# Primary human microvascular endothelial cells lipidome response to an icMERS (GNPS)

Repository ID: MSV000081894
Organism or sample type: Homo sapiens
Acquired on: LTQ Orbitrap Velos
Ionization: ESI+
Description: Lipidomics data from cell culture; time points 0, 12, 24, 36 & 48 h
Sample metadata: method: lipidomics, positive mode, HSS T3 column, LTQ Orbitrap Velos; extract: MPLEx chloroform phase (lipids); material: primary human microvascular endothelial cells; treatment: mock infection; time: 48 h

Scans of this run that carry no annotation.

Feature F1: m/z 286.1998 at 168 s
<123.158, 34>, <158.166, 13>, <168.117, 68>,
<169.184, 10>, <184.073, 14>, <185.902, 11>,
<208.094, 16>, <212.151, 13>, <222.124, 67>,
<224.255, 18>, <226.233, 27>, <229.136, 26>,
<230.076, 48>, <239.110, 29>, <240.189, 254>,
<241.113, 26>, <250.271, 31>, <251.172, 22>,
<254.144, 11>, <268.159, 491>, <269.166, 999>,
<269.937, 17>, <271.150, 12>

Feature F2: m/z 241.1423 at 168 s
<97.100, 89>, <121.101, 51>, <123.080, 52>,
<125.059, 112>, <135.116, 90>, <137.095, 38>,
<139.075, 163>, <149.132, 137>, <151.074, 35>,
<151.147, 107>, <153.054, 148>, <153.090, 56>,
<155.070, 41>, <159.116, 49>, <161.132, 35>,
<163.075, 40>, <163.111, 56>, <165.090, 179>,
<167.069, 154>, <167.142, 37>, <177.127, 511>,
<179.142, 62>, <181.085, 51>, <187.111, 38>,
<195.137, 226>, <205.121, 999>, <223.132, 990>,
<241.142, 341>

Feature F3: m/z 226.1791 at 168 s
<93.069, 21>, <95.085, 60>, <97.064, 19>,
<97.100, 41>, <100.075, 20>, <107.085, 55>,
<109.100, 17>, <110.096, 16>, <111.080, 31>,
<114.091, 29>, <121.101, 55>, <123.116, 21>,
<124.111, 35>, <125.096, 22>, <128.106, 21>,
<135.116, 18>, <138.127, 23>, <142.122, 14>,
<163.147, 328>, <173.132, 81>, <180.174, 497>,
<181.158, 161>, <190.158, 32>, <191.142, 24>,
<198.184, 220>, <208.169, 607>, <209.153, 68>,
<226.179, 999>

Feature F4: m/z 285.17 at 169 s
<151.172, 37>, <153.073, 14>, <155.092, 21>,
<165.088, 20>, <167.200, 13>, <169.073, 15>,
<175.225, 17>, <177.201, 12>, <179.159, 23>,
<181.178, 11>, <183.069, 48>, <185.196, 13>,
<193.198, 20>, <195.100, 15>, <197.050, 52>,
<203.140, 22>, <205.167, 15>, <207.160, 25>,
<211.073, 35>, <221.160, 126>, <223.161, 24>,
<225.232, 28>, <229.080, 168>, <231.168, 16>,
<239.132, 696>, <249.141, 69>, <267.111, 999>,
<268.134, 61>

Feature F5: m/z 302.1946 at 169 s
<102.091, 344>, <104.983, 5>, <108.874, 5>,
<123.008, 6>, <123.116, 111>, <128.107, 15>,
<141.018, 13>, <162.075, 12>, <180.995, 6>,
<183.063, 8>, <184.033, 6>, <184.168, 11>,
<202.106, 73>, <203.142, 12>, <221.152, 32>,
<239.164, 29>, <241.142, 8>, <249.149, 13>,
<267.158, 41>, <285.123, 15>, <285.169, 24>,
<302.195, 999>

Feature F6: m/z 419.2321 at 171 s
<251.046, 359>, <307.108, 999>, <335.170, 14>,
<363.170, 886>, <419.231, 57>

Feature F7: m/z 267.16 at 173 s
<123.117, 43>, <136.049, 47>, <137.018, 24>,
<151.074, 47>, <161.159, 18>, <165.089, 67>,
<167.171, 16>, <169.111, 38>, <175.178, 18>,
<179.046, 70>, <183.134, 87>, <189.170, 17>,
<193.093, 48>, <195.136, 18>, <197.124, 53>,
<203.136, 56>, <205.180, 61>, <207.094, 189>,
<209.194, 35>, <211.111, 104>, <221.105, 332>,
<222.229, 17>, <223.197, 35>, <225.117, 41>,
<231.202, 126>, <239.118, 60>, <249.138, 999>,
<250.175, 19>

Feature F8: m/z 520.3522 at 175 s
<391.753, 28>, <413.771, 19>, <419.228, 146>,
<464.295, 15>, <474.415, 59>, <475.310, 999>,
<476.281, 16>, <485.348, 20>, <502.357, 60>,
<503.303, 243>

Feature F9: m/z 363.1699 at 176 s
<251.046, 958>, <252.049, 999>, <307.108, 94>,
<308.111, 257>, <363.169, 16>

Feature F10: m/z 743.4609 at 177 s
<98.034, 67>, <138.997, 55>, <164.851, 62>,
<187.143, 96>, <281.154, 54>, <307.106, 101>,
<330.154, 62>, <361.156, 69>, <363.170, 999>,
<398.382, 63>, <417.218, 309>, <419.233, 291>,
<435.224, 78>, <473.278, 110>, <488.372, 60>,
<575.230, 97>, <590.106, 68>, <652.451, 75>,
<701.590, 65>

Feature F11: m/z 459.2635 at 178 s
<291.077, 36>, <347.139, 254>, <403.202, 999>,
<459.264, 148>

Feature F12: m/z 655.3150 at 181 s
<175.015, 24>, <181.025, 100>, <227.046, 29>,
<231.077, 30>, <257.056, 19>, <283.108, 94>,
<313.119, 287>, <331.129, 32>, <339.171, 16>,
<363.170, 31>, <369.181, 454>, <387.192, 24>,
<393.085, 11>, <449.149, 12>, <487.127, 133>,
<543.189, 999>, <599.251, 894>, <655.313, 265>

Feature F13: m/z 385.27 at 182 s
<91.054, 567>, <93.069, 600>, <95.085, 442>,
<105.069, 551>, <107.085, 342>, <109.064, 81>,
<109.101, 194>, <117.069, 332>, <119.085, 516>,
<121.101, 234>, <123.116, 69>, <129.069, 154>,
<131.085, 431>, <133.101, 371>, <135.080, 75>,
<135.116, 117>, <143.085, 138>, <145.101, 298>,
<147.116, 199>, <157.100, 129>, <159.116, 249>,
<161.132, 98>, <171.116, 102>, <173.132, 111>,
<185.131, 76>, <293.225, 91>, <311.236, 71>,
<385.272, 999>

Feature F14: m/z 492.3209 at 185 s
<99.044, 68>, <125.895, 46>, <125.900, 44>,
<307.110, 196>, <317.944, 44>, <362.151, 68>,
<363.169, 999>, <417.841, 49>, <418.220, 131>,
<419.234, 358>, <441.955, 51>, <475.772, 45>,
<478.283, 52>

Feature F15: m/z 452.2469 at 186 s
<97.127, 50>, <99.038, 130>, <109.074, 27>,
<111.076, 72>, <113.057, 96>, <115.064, 54>,
<123.166, 68>, <125.121, 30>, <131.142, 21>,
<133.157, 17>, <137.135, 18>, <139.084, 19>,
<141.129, 21>, <157.166, 55>, <283.181, 17>,
<322.263, 38>, <392.302, 20>, <396.307, 46>,
<401.187, 15>, <406.722, 24>, <407.446, 67>,
<416.749, 39>, <417.368, 37>, <418.283, 24>,
<434.224, 250>, <435.353, 999>, <437.489, 16>,
<443.698, 300>

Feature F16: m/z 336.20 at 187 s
<99.137, 111>, <101.031, 264>, <111.118, 90>,
<113.121, 111>, <115.062, 160>, <123.135, 165>,
<131.089, 67>, <136.030, 121>, <139.106, 61>,
<157.043, 70>, <161.174, 70>, <163.150, 68>,
<169.173, 307>, <201.150, 149>, <203.162, 83>,
<222.282, 128>, <235.101, 235>, <248.257, 79>,
<251.162, 161>, <261.192, 81>, <278.278, 79>,
<280.135, 94>, <285.192, 124>, <300.218, 136>,
<301.239, 117>, <308.342, 61>, <318.197, 999>,
<319.163, 861>

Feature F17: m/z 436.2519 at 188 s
<95.121, 138>, <97.116, 320>, <99.025, 595>,
<101.123, 263>, <109.122, 89>, <111.129, 224>,
<113.074, 467>, <115.124, 226>, <123.110, 336>,
<131.101, 101>, <139.135, 88>, <157.070, 505>,
<171.094, 94>, <181.168, 102>, <306.281, 177>,
<379.289, 207>, <380.205, 467>, <385.342, 223>,
<390.228, 147>, <391.431, 220>, <400.430, 102>,
<401.332, 469>, <414.953, 88>, <417.339, 84>,
<418.253, 839>, <419.227, 999>, <427.453, 835>,
<428.338, 92>

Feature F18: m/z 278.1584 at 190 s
<97.094, 122>, <111.119, 45>, <115.112, 158>,
<123.055, 43>, <125.069, 160>, <137.010, 51>,
<137.990, 37>, <143.080, 148>, <157.146, 65>,
<164.012, 57>, <165.124, 55>, <166.086, 43>,
<169.149, 115>, <179.094, 38>, <181.029, 65>,
<183.079, 99>, <187.047, 57>, <201.125, 99>,
<204.048, 501>, <215.119, 350>, <218.223, 123>,
<220.110, 55>, <232.143, 49>, <236.108, 99>,
<243.200, 546>, <250.282, 116>, <260.118, 999>,
<261.126, 478>

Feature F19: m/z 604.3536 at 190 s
<97.064, 79>, <99.043, 374>, <109.064, 36>,
<111.043, 254>, <113.059, 89>, <115.075, 35>,
<117.091, 35>, <123.080, 48>, <125.059, 122>,
<129.054, 79>, <131.070, 136>, <133.085, 999>,
<137.059, 61>, <151.096, 53>, <155.070, 383>,
<157.085, 39>, <173.080, 102>, <175.096, 79>,
<177.111, 215>, <195.122, 65>, <199.096, 89>,
<217.106, 42>, <239.148, 45>, <243.122, 63>,
<261.132, 79>, <287.147, 80>, <305.158, 67>,
<587.323, 64>

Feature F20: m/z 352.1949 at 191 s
<97.085, 117>, <99.122, 88>, <101.069, 148>,
<109.095, 35>, <111.072, 72>, <113.112, 105>,
<121.127, 138>, <123.136, 92>, <131.104, 70>,
<139.069, 27>, <149.196, 32>, <167.151, 36>,
<169.120, 32>, <185.156, 47>, <204.171, 54>,
<222.196, 173>, <248.195, 31>, <278.188, 92>,
<289.121, 158>, <292.319, 25>, <301.179, 27>,
<306.117, 39>, <310.241, 26>, <316.321, 45>,
<317.209, 185>, <324.196, 48>, <334.194, 999>,
<335.216, 190>

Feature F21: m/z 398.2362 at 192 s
<99.048, 57>, <123.131, 105>, <125.049, 37>,
<131.144, 40>, <141.157, 49>, <153.129, 34>,
<160.192, 203>, <169.203, 36>, <179.229, 40>,
<212.145, 38>, <295.212, 205>, <323.280, 47>,
<329.254, 219>, <335.337, 93>, <338.357, 91>,
<340.395, 48>, <345.408, 103>, <347.128, 51>,
<352.280, 33>, <353.280, 137>, <356.311, 35>,
<363.257, 999>, <364.355, 39>, <366.244, 59>,
<367.407, 70>, <380.213, 961>, <381.269, 788>,
<390.266, 282>

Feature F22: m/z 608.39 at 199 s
<97.064, 22>, <99.044, 21>, <113.059, 16>,
<115.075, 12>, <117.090, 19>, <123.080, 14>,
<131.070, 70>, <133.085, 999>, <134.089, 35>,
<175.096, 58>, <177.111, 365>, <178.115, 16>,
<219.122, 14>, <221.138, 70>, <265.164, 30>,
<309.190, 21>, <353.216, 11>, <439.200, 14>,
<440.205, 28>, <495.264, 15>, <496.267, 57>,
<547.329, 15>, <552.331, 39>, <591.357, 85>,
<592.361, 12>, <608.391, 16>

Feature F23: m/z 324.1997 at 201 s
<111.114, 43>, <113.143, 54>, <123.134, 59>,
<165.003, 60>, <166.134, 50>, <190.128, 50>,
<194.129, 44>, <197.213, 59>, <208.225, 52>,
<212.242, 43>, <231.093, 53>, <238.217, 53>,
<248.160, 72>, <260.166, 66>, <264.176, 105>,
<266.305, 61>, <267.233, 45>, <278.144, 117>,
<279.211, 66>, <282.143, 86>, <283.178, 43>,
<288.234, 135>, <289.172, 797>, <292.178, 126>,
<296.334, 98>, <306.185, 999>, <307.246, 425>,
<316.075, 85>

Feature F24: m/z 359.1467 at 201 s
<81.013, 22>, <85.085, 14>, <91.039, 300>,
<97.048, 103>, <105.001, 58>, <109.147, 32>,
<123.144, 28>, <127.018, 311>, <129.111, 36>,
<143.181, 12>, <145.027, 159>, <159.071, 15>,
<189.146, 19>, <201.123, 35>, <219.091, 52>,
<231.177, 56>, <233.274, 19>, <249.068, 303>,
<249.943, 10>, <251.076, 999>, <267.101, 535>,
<289.125, 11>, <309.776, 16>, <329.205, 11>,
<341.167, 408>, <342.229, 39>

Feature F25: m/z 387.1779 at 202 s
<97.034, 45>, <103.052, 17>, <105.062, 999>,
<109.028, 27>, <119.025, 70>, <127.029, 175>,
<136.998, 25>, <145.040, 44>, <185.129, 10>,
<187.191, 62>, <203.219, 26>, <214.972, 14>,
<233.103, 43>, <245.064, 42>, <263.051, 150>,
<265.117, 92>, <281.086, 437>, <283.184, 11>,
<295.314, 15>, <313.345, 10>, <369.239, 76>,
<370.229, 28>

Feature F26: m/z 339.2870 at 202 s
<93.069, 169>, <95.085, 427>, <97.064, 82>,
<97.100, 353>, <107.085, 155>, <109.101, 300>,
<111.080, 71>, <111.116, 138>, <121.101, 372>,
<123.079, 28>, <123.116, 138>, <125.095, 65>,
<135.116, 284>, <137.095, 24>, <137.132, 41>,
<139.111, 53>, <147.116, 24>, <149.132, 192>,
<151.148, 46>, <153.127, 50>, <163.148, 83>,
<165.162, 41>, <167.142, 27>, <177.162, 39>,
<191.178, 32>, <247.241, 73>, <265.251, 52>,
<339.288, 999>

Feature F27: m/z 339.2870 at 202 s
<95.092, 229>, <101.119, 28>, <107.140, 57>,
<109.120, 214>, <121.159, 198>, <123.113, 106>,
<125.142, 49>, <135.086, 235>, <137.106, 37>,
<139.152, 70>, <143.127, 28>, <163.037, 149>,
<175.145, 38>, <181.216, 35>, <191.226, 77>,
<205.205, 37>, <209.164, 49>, <223.236, 40>,
<251.098, 62>, <265.289, 999>, <279.202, 32>,
<281.221, 53>, <293.235, 85>, <303.256, 87>,
<307.256, 35>, <311.349, 30>, <321.285, 736>,
<322.350, 31>

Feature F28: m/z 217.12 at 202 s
<59.019, 30>, <83.057, 353>, <97.121, 75>,
<98.100, 999>, <113.068, 427>, <123.118, 72>,
<125.153, 31>, <137.077, 34>, <138.079, 553>,
<138.876, 28>, <147.140, 29>, <152.147, 47>,
<153.175, 79>, <155.126, 331>, <156.078, 517>,
<157.190, 30>, <159.183, 76>, <161.176, 117>,
<170.111, 96>, <172.126, 269>, <173.131, 101>,
<175.195, 133>, <183.224, 70>, <185.169, 29>,
<187.103, 444>, <189.187, 458>, <199.211, 396>,
<200.174, 157>

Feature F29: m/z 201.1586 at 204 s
<55.991, 21>, <58.027, 84>, <74.088, 999>,
<101.122, 29>, <102.129, 134>, <110.929, 52>,
<112.071, 32>, <113.082, 25>, <123.109, 174>,
<126.117, 19>, <127.135, 31>, <128.171, 23>,
<138.138, 732>, <139.177, 35>, <141.126, 35>,
<143.159, 26>, <145.148, 98>, <153.132, 112>,
<155.066, 42>, <156.122, 416>, <159.182, 39>,
<165.066, 63>, <166.184, 40>, <171.153, 494>,
<173.173, 169>, <181.940, 22>, <183.129, 430>,
<184.193, 159>

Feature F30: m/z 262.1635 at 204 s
<99.114, 53>, <109.107, 65>, <113.133, 75>,
<115.158, 17>, <119.116, 29>, <123.150, 20>,
<127.038, 106>, <137.176, 24>, <139.168, 31>,
<149.109, 43>, <163.082, 23>, <167.156, 28>,
<181.215, 17>, <185.186, 88>, <188.162, 28>,
<191.230, 19>, <203.169, 19>, <204.259, 17>,
<205.154, 20>, <206.187, 18>, <209.204, 20>,
<217.131, 999>, <217.935, 29>, <227.178, 331>,
<234.249, 33>, <235.117, 20>, <244.203, 205>,
<245.148, 466>

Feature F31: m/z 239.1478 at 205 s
<89.056, 267>, <109.125, 14>, <111.065, 25>,
<113.152, 19>, <121.139, 20>, <123.087, 53>,
<125.170, 14>, <133.078, 999>, <137.071, 14>,
<139.081, 18>, <149.144, 14>, <151.076, 97>,
<161.137, 14>, <163.159, 18>, <165.152, 19>,
<169.081, 31>, <175.187, 17>, <177.106, 328>,
<179.117, 52>, <181.103, 54>, <193.142, 52>,
<195.109, 91>, <197.158, 15>, <203.193, 80>,
<207.129, 13>, <211.195, 24>, <221.125, 497>,
<222.197, 32>

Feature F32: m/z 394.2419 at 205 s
<97.064, 47>, <99.043, 48>, <113.059, 35>,
<115.074, 39>, <120.935, 29>, <131.070, 29>,
<135.080, 114>, <149.972, 23>, <209.116, 792>,
<251.993, 26>, <275.174, 62>, <291.193, 253>,
<292.200, 99>, <294.207, 47>, <296.322, 26>,
<308.195, 192>, <310.174, 108>, <318.179, 368>,
<323.106, 26>, <349.232, 51>, <358.247, 42>,
<365.994, 33>, <376.255, 102>, <377.261, 999>

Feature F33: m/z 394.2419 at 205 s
<99.107, 12>, <123.166, 12>, <209.099, 33>,
<292.260, 14>, <294.170, 15>, <308.182, 25>,
<318.182, 124>, <359.189, 13>, <362.268, 12>,
<375.459, 18>, <376.266, 159>, <377.232, 999>,
<377.908, 32>

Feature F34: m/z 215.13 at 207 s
<74.088, 371>, <95.086, 179>, <97.050, 999>,
<98.989, 57>, <111.144, 52>, <113.077, 32>,
<115.120, 49>, <116.051, 34>, <121.030, 217>,
<123.152, 549>, <138.078, 143>, <139.140, 62>,
<155.115, 149>, <156.119, 125>, <157.100, 117>,
<159.084, 97>, <168.201, 79>, <169.113, 88>,
<170.146, 34>, <173.141, 63>, <179.174, 100>,
<180.142, 42>, <181.103, 227>, <182.171, 38>,
<183.131, 59>, <187.239, 256>, <197.172, 575>,
<198.110, 148>

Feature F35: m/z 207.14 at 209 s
<73.087, 14>, <85.063, 71>, <97.074, 12>,
<101.076, 13>, <107.094, 31>, <109.090, 45>,
<111.118, 28>, <113.046, 114>, <119.059, 27>,
<121.145, 78>, <123.090, 50>, <131.067, 31>,
<133.073, 127>, <135.128, 67>, <137.097, 59>,
<147.080, 126>, <149.081, 280>, <151.101, 192>,
<161.156, 279>, <163.097, 129>, <165.193, 285>,
<171.116, 30>, <175.067, 29>, <177.087, 12>,
<179.064, 186>, <188.165, 76>, <189.143, 999>,
<207.138, 85>

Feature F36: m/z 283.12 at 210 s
<69.093, 11>, <81.080, 10>, <89.104, 157>,
<111.091, 40>, <119.071, 204>, <123.089, 26>,
<129.069, 46>, <133.064, 252>, <137.056, 34>,
<147.051, 51>, <167.102, 10>, <177.118, 267>,
<181.108, 36>, <182.087, 13>, <195.142, 59>,
<199.085, 14>, <221.142, 33>, <223.154, 16>,
<225.154, 22>, <229.063, 12>, <237.187, 80>,
<239.176, 133>, <247.137, 39>, <251.143, 16>,
<265.124, 999>, <266.093, 77>

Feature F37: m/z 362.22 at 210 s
<97.074, 155>, <99.093, 176>, <101.120, 84>,
<109.143, 63>, <111.145, 69>, <113.109, 129>,
<115.144, 63>, <123.113, 120>, <137.056, 60>,
<157.179, 96>, <169.177, 68>, <243.175, 82>,
<261.222, 83>, <269.193, 75>, <271.147, 65>,
<278.147, 68>, <279.136, 180>, <292.336, 73>,
<299.212, 71>, <302.184, 59>, <304.279, 80>,
<306.228, 60>, <320.293, 56>, <326.308, 86>,
<327.234, 187>, <330.179, 64>, <344.282, 999>,
<345.239, 934>

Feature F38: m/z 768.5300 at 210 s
<97.064, 32>, <99.043, 29>, <99.080, 135>,
<103.038, 36>, <113.059, 19>, <115.075, 31>,
<117.055, 17>, <117.090, 28>, <123.081, 23>,
<131.070, 78>, <133.085, 999>, <143.106, 91>,
<151.096, 21>, <175.096, 57>, <177.111, 308>,
<184.073, 133>, <187.132, 66>, <205.097, 63>,
<221.137, 49>, <231.158, 36>, <236.104, 41>,
<239.148, 35>, <240.268, 22>, <265.164, 19>,
<283.175, 34>, <292.202, 24>, <376.259, 22>,
<594.274, 17>

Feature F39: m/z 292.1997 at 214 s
<115.124, 57>, <131.029, 263>, <137.096, 23>,
<139.133, 38>, <145.109, 38>, <154.042, 21>,
<164.212, 39>, <167.106, 35>, <169.193, 173>,
<181.234, 25>, <192.031, 58>, <193.212, 26>,
<209.163, 951>, <210.138, 320>, <218.115, 27>,
<219.240, 23>, <222.121, 29>, <233.215, 24>,
<236.144, 27>, <246.083, 20>, <256.301, 69>,
<257.209, 106>, <260.275, 42>, <263.969, 49>,
<265.276, 31>, <274.201, 669>, <275.142, 999>,
<277.188, 23>

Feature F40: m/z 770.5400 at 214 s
<227.203, 31>, <263.136, 24>, <342.270, 25>,
<376.190, 64>, <377.169, 82>, <378.366, 48>,
<390.958, 29>, <393.352, 127>, <394.320, 291>,
<395.352, 144>, <535.169, 26>, <576.376, 34>,
<584.287, 27>, <623.343, 30>, <629.680, 29>,
<676.476, 29>, <680.257, 28>, <683.540, 29>,
<693.347, 39>, <703.439, 87>, <708.968, 28>,
<717.576, 52>, <731.795, 30>, <734.561, 29>,
<735.519, 116>, <740.912, 51>, <752.548, 163>,
<753.540, 999>

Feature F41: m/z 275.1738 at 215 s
<137.082, 28>, <149.050, 94>, <153.160, 54>,
<163.131, 38>, <175.180, 63>, <177.193, 28>,
<179.150, 51>, <187.228, 35>, <191.131, 37>,
<199.240, 35>, <201.121, 75>, <203.225, 42>,
<215.119, 140>, <217.216, 120>, <218.214, 42>,
<219.097, 999>, <229.226, 122>, <231.240, 60>,
<233.181, 95>, <237.177, 32>, <239.251, 64>,
<240.204, 98>, <243.175, 34>, <247.196, 166>,
<257.184, 761>, <258.127, 648>

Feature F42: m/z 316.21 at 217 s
<102.091, 151>, <123.116, 37>, <128.106, 6>,
<159.065, 5>, <176.091, 36>, <184.169, 10>,
<216.122, 123>, <316.210, 999>

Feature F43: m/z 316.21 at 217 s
<102.120, 680>, <111.058, 14>, <114.992, 18>,
<123.076, 147>, <128.130, 24>, <133.080, 23>,
<148.985, 12>, <158.999, 18>, <169.166, 33>,
<176.079, 166>, <183.183, 14>, <184.121, 165>,
<185.168, 13>, <202.086, 12>, <216.129, 999>,
<235.184, 15>, <239.165, 29>, <253.222, 27>,
<255.171, 49>, <256.179, 13>, <260.093, 84>,
<270.190, 29>, <271.160, 13>, <280.144, 16>,
<281.134, 92>, <284.144, 37>, <298.167, 179>,
<299.148, 372>

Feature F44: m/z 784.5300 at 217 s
<92.941, 42>, <93.993, 37>, <114.015, 34>,
<117.091, 47>, <131.070, 75>, <133.085, 999>,
<176.933, 38>, <177.112, 155>, <184.072, 560>,
<238.751, 40>, <256.146, 41>, <270.277, 38>,
<439.832, 51>, <506.525, 40>, <550.553, 51>,
<668.096, 41>, <679.144, 38>

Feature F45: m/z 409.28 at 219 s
<101.137, 21>, <109.136, 19>, <123.078, 61>,
<137.132, 31>, <174.177, 29>, <179.197, 31>,
<195.102, 21>, <209.228, 24>, <210.233, 19>,
<243.020, 24>, <253.306, 20>, <292.106, 83>,
<293.301, 258>, <308.322, 41>, <309.262, 124>,
<333.155, 100>, <336.252, 29>, <349.333, 31>,
<351.397, 46>, <361.265, 32>, <362.262, 39>,
<363.356, 31>, <373.400, 57>, <374.274, 35>,
<377.224, 49>, <391.243, 576>, <392.263, 999>,
<392.900, 20>

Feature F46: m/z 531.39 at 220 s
<133.032, 21>, <156.132, 999>, <177.154, 16>,
<187.136, 16>, <231.179, 12>, <337.218, 11>,
<376.278, 688>, <381.427, 11>, <425.281, 16>,
<464.445, 12>, <513.329, 103>, <514.348, 31>,
<522.801, 43>, <523.425, 14>

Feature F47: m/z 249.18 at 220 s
<99.130, 46>, <113.106, 30>, <119.135, 16>,
<121.123, 13>, <123.106, 38>, <127.092, 112>,
<135.056, 148>, <137.155, 17>, <149.042, 345>,
<151.118, 32>, <161.141, 20>, <163.154, 43>,
<165.158, 14>, <175.095, 234>, <177.201, 31>,
<179.137, 125>, <187.194, 22>, <189.123, 109>,
<191.121, 64>, <193.137, 120>, <203.152, 121>,
<205.142, 24>, <207.076, 38>, <213.252, 19>,
<217.004, 24>, <221.097, 168>, <231.153, 999>,
<232.218, 11>

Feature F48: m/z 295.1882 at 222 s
<99.121, 82>, <107.078, 37>, <109.138, 45>,
<119.060, 39>, <123.048, 155>, <135.089, 59>,
<137.073, 100>, <149.130, 262>, <157.042, 82>,
<159.139, 116>, <161.085, 70>, <165.109, 48>,
<167.172, 44>, <177.210, 102>, <179.120, 122>,
<195.100, 53>, <209.188, 119>, <211.110, 57>,
<219.121, 81>, <221.132, 120>, <235.091, 58>,
<237.149, 110>, <239.081, 37>, <249.195, 93>,
<259.181, 191>, <276.143, 44>, <277.175, 999>,
<278.170, 45>

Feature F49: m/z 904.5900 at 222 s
<199.175, 186>, <255.249, 302>, <301.136, 169>,
<324.753, 117>, <455.366, 192>, <487.275, 422>,
<529.390, 133>, <543.512, 176>, <587.473, 133>,
<605.557, 134>, <619.262, 130>, <627.634, 708>,
<644.721, 167>, <666.472, 113>, <687.590, 331>,
<715.560, 381>, <815.683, 154>, <819.895, 131>,
<827.693, 212>, <850.799, 173>, <851.718, 315>,
<869.678, 967>, <872.607, 195>, <873.485, 118>,
<875.016, 253>, <881.574, 169>, <886.657, 999>,
<887.742, 942>

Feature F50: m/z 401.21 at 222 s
<111.027, 32>, <119.032, 56>, <129.045, 87>,
<147.007, 13>, <183.100, 41>, <201.098, 916>,
<247.145, 10>, <255.111, 41>, <265.088, 702>,
<273.161, 26>, <311.141, 218>, <327.900, 14>,
<329.149, 999>, <341.309, 11>, <365.251, 20>,
<371.229, 14>, <383.115, 864>, <384.199, 45>,
<392.760, 98>

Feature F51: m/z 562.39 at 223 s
<154.165, 25>, <171.168, 379>, <187.124, 977>,
<376.235, 999>, <377.007, 35>, <392.268, 27>,
<527.312, 11>, <544.472, 39>, <545.333, 122>,
<553.785, 34>
